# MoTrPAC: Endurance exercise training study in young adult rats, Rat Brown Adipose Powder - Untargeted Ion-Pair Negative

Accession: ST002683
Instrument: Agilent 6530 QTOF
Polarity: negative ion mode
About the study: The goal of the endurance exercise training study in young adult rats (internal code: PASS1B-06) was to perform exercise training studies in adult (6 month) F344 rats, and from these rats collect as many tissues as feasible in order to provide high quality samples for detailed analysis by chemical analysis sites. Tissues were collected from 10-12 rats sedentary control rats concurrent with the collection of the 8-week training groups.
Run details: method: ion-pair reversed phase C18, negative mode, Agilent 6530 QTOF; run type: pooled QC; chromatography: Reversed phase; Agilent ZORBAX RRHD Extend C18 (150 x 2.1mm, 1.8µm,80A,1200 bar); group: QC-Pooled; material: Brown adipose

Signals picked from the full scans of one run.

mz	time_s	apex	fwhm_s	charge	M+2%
567.188	145	2.4e3	8	-	-
543.199	145	2.4e3	7	-	-
758.360	145	2.3e3	5	-	-
776.217	145	2.2e3	6	-	-
459.126	146	1.2e4	11	1	45
594.230	146	1.1e4	10	1	-
132.924	146	9.5e3	16	-	-
388.052	146	8.9e3	23	1	49
246.029	146	5.1e3	23	-	-
535.111	146	4.9e3	8	-	-
115.921	146	4.8e3	18	-	-
588.211	146	4.0e3	9	-	-
517.139	146	3.6e3	13	-	-
625.201	146	3.2e3	10	-	-
200.057	146	2.8e3	13	-	-
381.136	146	2.8e3	5	-	-
538.121	146	2.6e3	7	-	-
752.216	146	2.5e3	17	-	-
701.108	146	2.5e3	10	-	-
430.161	146	2.5e3	6	-	-
670.215	146	2.4e3	10	-	-
99.926	147	1.0e4	17	-	-
487.132	147	6.1e3	10	-	-
100.934	147	5.5e3	17	-	-
623.133	147	4.9e3	19	-	-
430.078	147	4.3e3	13	-	-
368.077	147	4.1e3	11	-	-
499.067	147	3.3e3	24	-	-
512.083	147	3.0e3	9	-	-
776.207	147	2.7e3	11	-	-
619.112	147	2.3e3	11	-	-
758.239	147	2.2e3	5	-	-
114.934	148	6.8e3	13	-	-
699.116	148	4.1e3	18	-	-
131.945	148	3.7e3	21	-	-
478.142	148	3.5e3	13	-	-
472.127	148	3.1e3	9	-	-
681.144	148	2.8e3	18	-	-
536.055	148	2.3e3	10	-	-
359.004	149	1.1e4	9	1	88
325.066	149	9.7e3	8	-	-
452.083	149	9.7e3	26	-	-
464.037	149	4.4e3	28	-	-
131.916	149	3.8e3	18	-	-
472.055	149	3.5e3	9	-	-
506.022	149	2.5e3	11	-	-
385.946	149	2.3e3	25	-	-
572.097	149	2.2e3	5	-	-
552.059	150	5.2e3	10	-	-
401.052	150	4.7e3	7	-	-
441.008	150	4.7e3	8	-	-
528.069	150	3.6e3	12	-	-
554.128	150	3.4e3	7	-	-
554.057	150	3.1e3	6	-	-
423.032	150	3.0e3	7	-	-
610.067	150	3.0e3	4	-	-
616.087	150	2.7e3	8	-	-
634.059	150	2.4e3	7	-	-
582.007	150	2.4e3	6	-	-
630.038	150	2.4e3	8	-	-
407.068	150	2.3e3	6	-	-
523.009	150	2.3e3	10	-	-
488.051	150	2.2e3	13	-	-
287.162	151	2.8e3	6	-	-
505.033	151	2.8e3	5	-	-
531.979	151	2.3e3	16	-	-
216.854	153	1.1e4	40	-	-
158.939	153	9.4e3	28	-	-
143.992	153	4.1e3	15	-	-
720.977	153	2.7e3	14	-	-
614.988	153	2.3e3	4	-	-
381.009	154	1.2e4	21	-	-
638.973	154	5.0e3	18	-	-
714.963	154	2.5e3	8	-	-
494.938	154	2.5e3	26	-	-
435.965	154	2.4e3	25	-	-
703.000	154	2.2e3	13	-	-
480.985	155	9.3e3	18	-	-
236.972	155	7.9e3	28	1	-
574.949	155	4.6e3	21	1	86
558.966	155	4.3e3	16	-	-
620.999	155	3.5e3	15	-	-
387.027	155	3.0e3	19	-	-
396.876	155	3.0e3	19	-	-
173.014	155	2.4e3	9	-	-
463.012	156	9.6e3	18	-	-
392.965	156	7.3e3	24	-	-
538.998	156	5.8e3	17	-	-
598.956	156	3.3e3	19	-	-
394.961	156	3.3e3	22	-	-
532.925	156	2.9e3	28	-	-
478.978	156	2.5e3	11	-	-
314.873	156	2.5e3	16	-	-
734.927	156	2.4e3	11	-	-
374.926	156	2.4e3	22	-	-
516.955	157	5.0e3	27	-	-
305.023	157	3.9e3	16	-	-
656.951	157	3.4e3	17	-	-
720.969	157	2.9e3	9	-	-
640.968	157	2.6e3	18	-	-
412.934	157	2.5e3	14	-	-
732.932	157	2.4e3	12	-	-
593.949	157	2.4e3	13	-	-
390.860	157	2.3e3	26	-	-
652.923	157	2.3e3	16	-	-
235.979	157	2.3e3	18	-	-
556.971	158	8.7e3	18	1	-
316.979	158	7.2e3	30	1	42
422.998	158	5.3e3	16	-	-
505.000	158	3.8e3	17	-	-
545.014	158	3.8e3	20	-	-
616.922	158	3.4e3	16	1	57
529.923	158	3.1e3	17	-	-
534.922	158	3.0e3	23	-	-
511.950	158	2.9e3	20	-	-
650.931	158	2.9e3	11	-	-
550.889	158	2.6e3	16	-	-
518.952	158	2.5e3	23	-	-
658.941	158	2.5e3	20	-	-
632.955	158	2.4e3	17	-	-
436.951	158	2.3e3	22	-	-
210.922	158	2.3e3	24	-	-
374.993	159	9.6e3	23	-	-
398.982	159	9.3e3	23	-	-
474.968	159	8.8e3	22	-	-
498.982	159	5.5e3	21	-	-
476.964	159	4.8e3	19	-	-
291.989	159	4.1e3	26	-	-
562.986	159	4.0e3	16	-	-
296.901	159	4.0e3	18	-	-
232.869	159	3.9e3	33	-	-
378.905	159	3.4e3	16	-	-
592.938	159	3.3e3	17	-	-
580.985	159	3.2e3	19	-	-
554.877	159	2.8e3	19	-	-
267.936	159	2.7e3	22	-	-
452.919	159	2.3e3	20	-	-
456.996	160	7.5e3	21	-	-
416.979	160	4.9e3	16	-	-
510.934	160	3.4e3	21	-	-
492.946	160	3.2e3	19	-	-
429.950	160	2.8e3	22	-	-
600.959	160	2.3e3	14	-	-
482.982	161	4.5e3	17	-	-
400.979	161	4.0e3	26	-	-
614.925	161	3.0e3	13	-	-
440.968	161	2.4e3	30	-	-
517.961	161	2.2e3	14	-	-
450.923	162	2.4e3	28	-	-
352.947	162	2.2e3	67	-	-
340.995	163	3.9e3	22	-	-
434.951	164	4.4e3	27	-	-
514.956	164	2.2e3	23	-	-
532.921	165	2.4e3	15	-	-
368.926	170	2.9e3	22	-	-
129.061	179	7.0e3	11	-	-
305.023	179	5.6e3	12	-	-
327.005	179	2.9e3	11	-	-
287.051	179	2.8e3	12	-	-
387.118	186	4.7e3	9	-	-
276.942	188	4.7e3	21	-	-
358.945	188	2.7e3	16	-	-
296.096	191	2.3e3	8	-	-
217.854	194	3.2e3	98	-	-
358.951	194	2.9e3	11	-	-
532.921	194	2.2e3	23	-	-
410.939	195	3.2e3	34	-	-
598.957	199	3.3e3	34	-	-
518.950	199	2.7e3	31	-	-
558.961	203	2.7e3	22	-	-
510.936	203	2.3e3	31	-	-
267.935	204	3.7e3	22	-	-
202.987	205	2.4e3	19	-	-
158.939	209	9.3e3	37	-	-
492.945	209	2.9e3	29	-	-
982.994	210	1.1e4	4	-	-
1079.940	210	9.8e3	4	-	-
966.000	210	8.5e3	4	-	-
1062.019	210	5.0e3	5	-	-
1035.936	210	4.9e3	5	-	-
576.937	211	2.7e3	24	-	-
494.935	211	2.6e3	35	-	-
291.989	212	6.6e3	33	-	-
340.994	212	4.9e3	32	-	-
249.978	212	4.3e3	34	-	-
365.919	212	3.4e3	38	1	-
334.977	212	2.8e3	34	-	-
580.985	212	2.5e3	17	-	-
416.979	213	3.9e3	29	-	-
529.923	213	3.1e3	35	-	-
447.921	213	3.0e3	33	-	-
347.946	214	3.0e3	34	-	-
511.951	214	3.0e3	34	-	-
440.967	214	2.4e3	28	-	-
658.939	214	2.2e3	31	-	-
429.949	215	3.3e3	34	-	-
383.014	215	2.7e3	8	-	-
505.000	216	3.0e3	30	-	-
436.950	216	2.6e3	18	-	-
532.925	216	2.2e3	6	-	-
547.016	216	2.2e3	7	-	-
349.077	217	6.5e3	8	1	-
425.063	217	5.5e3	8	-	-
443.035	217	5.5e3	8	1	43
385.010	217	2.5e3	9	-	-
535.155	218	4.9e3	7	1	-
507.066	218	3.2e3	7	-	-
465.016	218	3.0e3	7	-	-
440.028	218	2.9e3	6	-	-
406.993	218	2.4e3	8	-	-
199.851	219	2.2e3	22	-	-
436.109	220	5.6e3	5	-	-
118.926	220	3.5e3	22	-	-
124.008	220	2.8e3	11	-	-
353.028	222	6.3e3	12	-	-
168.028	222	3.5e3	13	-	-
147.050	222	3.3e3	11	-	-
537.028	222	2.6e3	12	-	-
700.047	222	2.2e3	9	-	-
414.127	223	6.3e3	12	1	-
337.063	223	5.0e3	11	-	-
351.017	223	4.0e3	10	-	-
516.048	223	3.7e3	10	-	-
347.017	224	3.8e3	9	-	-
500.081	224	3.1e3	10	-	-
215.961	225	9.5e3	7	-	-
115.921	225	5.7e3	6	-	-
227.961	225	3.8e3	7	-	-
100.934	225	3.6e3	8	-	-
132.923	226	8.3e3	7	1	-
346.011	226	7.8e3	10	-	-
201.981	226	4.5e3	8	-	-
678.065	226	2.7e3	9	-	-
102.056	227	4.7e3	11	-	-
478.100	227	3.3e3	8	1	-
349.019	228	1.0e4	10	-	-
515.046	228	5.4e3	10	-	-
366.999	228	4.1e3	17	-	-
540.036	228	2.4e3	6	-	-
371.001	229	4.1e3	12	-	-
522.063	229	3.8e3	11	1	-
722.027	229	2.3e3	5	-	-
261.987	230	2.5e3	8	-	-
436.109	231	5.2e3	6	1	-
117.929	231	4.9e3	11	-	-
385.010	231	2.6e3	7	-	-
443.036	232	4.1e3	6	-	-
349.077	232	3.5e3	7	-	-
134.895	232	3.2e3	13	-	-
440.029	232	2.6e3	7	-	-
535.156	232	2.4e3	6	-	-
383.014	232	2.3e3	5	-	-
326.018	232	2.3e3	8	-	-
425.064	233	2.9e3	6	-	-
1037.931	234	3.8e3	32	1	-
130.945	236	5.5e3	27	-	-
422.997	237	4.0e3	24	-	-
416.979	237	3.1e3	26	-	-
580.984	237	2.6e3	22	-	-
334.977	237	2.4e3	21	-	-
251.975	237	2.2e3	27	-	-
340.995	238	4.1e3	22	-	-
516.955	238	4.1e3	24	1	50
398.982	239	5.9e3	24	-	-
510.935	239	2.5e3	23	-	-
381.010	240	6.1e3	24	-	-
316.979	240	5.6e3	26	-	-
456.996	240	3.8e3	23	-	-
482.982	240	2.7e3	23	-	-
538.998	240	2.6e3	22	-	-
216.854	241	5.6e3	28	-	-
480.985	241	4.4e3	25	-	-
370.926	241	2.5e3	5	-	-
434.951	242	4.2e3	22	-	-
435.966	242	3.5e3	22	-	-
574.948	242	2.9e3	26	-	-
504.999	242	2.8e3	22	-	-
141.017	243	9.1e3	25	-	-
412.934	243	3.4e3	22	-	-
159.941	243	3.2e3	23	-	-
598.957	243	3.0e3	23	-	-
476.965	243	2.8e3	23	-	-
494.938	243	2.6e3	24	-	-
118.926	244	3.1e3	27	-	-
534.930	244	2.3e3	16	-	-
244.014	245	2.7e3	7	-	-
392.965	246	5.5e3	25	-	-
232.976	246	3.1e3	23	-	-
463.012	246	3.0e3	24	-	-
394.962	246	2.8e3	26	-	-
347.947	248	4.9e3	25	-	-
492.944	248	3.2e3	13	-	-
400.980	248	2.6e3	25	-	-
605.912	248	2.2e3	24	-	-
370.921	248	2.2e3	13	-	-
374.993	249	6.1e3	24	-	-
474.968	249	5.6e3	24	-	-
234.865	249	2.8e3	21	-	-
552.886	249	2.2e3	22	-	-
267.935	250	5.0e3	26	-	-
299.006	251	8.1e3	25	-	-
556.971	251	4.3e3	24	-	-
511.953	251	4.0e3	22	-	-
498.982	251	3.8e3	23	-	-
576.939	251	3.7e3	23	-	-
368.924	251	2.7e3	27	-	-
531.921	251	2.6e3	15	-	-
455.994	251	2.5e3	23	-	-
431.944	251	2.4e3	17	-	-
349.940	251	2.2e3	21	-	-
429.950	252	5.2e3	23	-	-
447.921	252	4.9e3	24	-	-
529.925	252	4.3e3	25	-	-
318.975	252	2.6e3	27	-	-
592.939	252	2.4e3	23	-	-
687.912	252	2.3e3	20	-	-
236.972	253	6.6e3	27	-	-
232.870	253	3.9e3	25	-	-
410.938	253	3.0e3	27	-	-
124.008	254	3.7e3	13	-	-
353.963	254	2.3e3	26	-	-
282.085	255	2.4e3	9	-	-
247.972	256	2.6e3	8	-	-
132.031	257	1.2e4	6	-	-
317.980	258	7.9e3	6	1	-
231.956	258	7.8e3	5	-	-
303.015	258	7.3e3	7	-	-
324.998	258	3.0e3	5	-	-
115.921	258	2.9e3	7	-	-
322.984	258	2.8e3	5	-	-
386.987	258	2.7e3	14	-	-
309.032	258	2.5e3	6	-	-
244.963	258	2.2e3	9	-	-
200.973	258	2.2e3	11	-	-
436.053	259	6.9e3	6	1	-
320.988	259	4.5e3	5	-	-
473.000	259	3.4e3	5	1	-
442.070	259	2.2e3	7	-	-
229.999	261	5.0e3	13	-	-
266.947	263	1.0e4	8	-	-
335.050	263	8.2e3	6	-	-
267.942	263	4.0e3	6	1	-
282.941	263	2.3e3	9	-	-
165.006	264	1.1e4	9	-	-
166.013	264	3.4e3	7	-	-
124.014	264	2.4e3	9	-	-
197.032	265	8.6e3	11	1	-
342.984	265	3.0e3	6	-	-
462.967	265	2.3e3	10	-	-
364.967	265	2.3e3	13	-	-
300.953	266	2.4e3	11	-	-
365.136	270	4.7e3	9	1	-
455.995	271	3.2e3	39	-	-
476.963	271	3.0e3	19	-	-
431.943	271	2.3e3	59	-	-
482.983	271	2.2e3	17	-	-
593.946	271	2.2e3	11	-	-
267.935	272	6.8e3	74	-	-
232.870	272	3.8e3	49	-	-
400.980	272	3.0e3	58	-	-
416.980	272	2.8e3	18	-	-
611.925	272	2.4e3	15	-	-
492.946	272	2.4e3	61	-	-
299.007	273	8.1e3	15	-	-
529.925	273	5.5e3	14	-	-
374.993	273	5.1e3	70	-	-
316.979	273	4.8e3	63	-	-
394.963	273	3.1e3	13	-	-
340.998	273	3.0e3	16	-	-
574.950	273	3.0e3	18	-	-
318.976	273	2.6e3	16	-	-
576.938	273	2.5e3	17	-	-
598.958	273	2.4e3	58	1	54
605.914	273	2.4e3	17	1	-
531.980	273	2.3e3	34	-	-
347.947	274	6.0e3	15	-	-
392.965	274	5.5e3	61	-	-
381.009	274	5.2e3	15	-	-
474.968	274	4.5e3	16	1	-
511.953	274	3.6e3	15	-	-
516.955	274	3.2e3	14	-	-
368.924	274	2.9e3	32	-	-
449.918	274	2.7e3	17	-	-
534.923	274	2.2e3	7	-	-
532.926	274	2.2e3	6	-	-
429.950	275	5.6e3	17	-	-
398.982	275	5.2e3	17	-	-
480.985	275	3.5e3	61	-	-
423.000	275	3.4e3	15	-	-
498.984	275	2.9e3	17	-	-
538.998	275	2.2e3	33	-	-
556.970	276	3.8e3	17	-	-
456.995	276	3.2e3	16	-	-
349.939	276	2.3e3	28	-	-
390.861	276	2.2e3	12	-	-
124.008	279	4.1e3	12	-	-
504.040	280	4.4e3	10	-	-
255.105	280	2.9e3	6	-	-
331.091	280	2.9e3	8	-	-
480.050	280	2.5e3	9	-	-
